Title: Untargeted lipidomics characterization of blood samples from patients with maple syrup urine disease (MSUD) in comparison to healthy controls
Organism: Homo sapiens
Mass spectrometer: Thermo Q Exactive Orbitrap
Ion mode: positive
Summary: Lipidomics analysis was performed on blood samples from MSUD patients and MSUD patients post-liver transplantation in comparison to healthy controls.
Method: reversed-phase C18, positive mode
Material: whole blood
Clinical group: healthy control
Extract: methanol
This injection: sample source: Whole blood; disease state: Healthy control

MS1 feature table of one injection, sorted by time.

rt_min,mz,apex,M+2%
1.66,1121.6056,1.3e5,-
1.66,563.4286,1.1e5,-
1.66,558.4739,9.6e4,-
1.66,606.4131,9.1e4,-
1.66,672.5259,8.0e4,-
1.66,536.3706,7.9e4,-
1.66,610.5040,5.9e4,-
1.66,523.4365,5.5e4,-
1.66,299.2581,5.3e4,-
1.66,289.2738,5.1e4,-
1.66,306.3003,3.7e4,-
1.68,311.2579,3.0e5,-
1.68,692.4135,3.0e5,-
1.68,417.3365,2.7e5,-
1.68,606.3768,2.0e5,-
1.68,562.3509,1.4e5,-
1.68,694.4284,1.2e5,-
1.68,486.2949,1.0e5,-
1.68,628.4985,1.0e5,-
1.68,333.2999,8.6e4,-
1.68,604.3622,8.5e4,-
1.68,684.3959,6.5e4,-
1.68,263.2370,4.6e4,-
1.68,862.5059,4.5e4,-
1.68,778.4862,4.2e4,-
1.68,331.2092,3.2e4,-
1.70,531.2741,2.9e5,-
1.70,244.1395,2.4e5,-
1.70,618.3784,2.2e5,-
1.70,901.5267,1.9e5,-
1.70,217.1047,1.8e5,-
1.70,662.4388,1.4e5,-
1.70,584.4730,1.3e5,-
1.70,632.3928,8.6e4,-
1.70,733.5486,6.7e4,-
1.70,832.4958,4.9e4,-
1.70,369.2995,4.3e4,-
1.70,185.0822,2.9e4,-
1.72,496.3762,2.3e5,-
1.72,689.5225,1.8e5,-
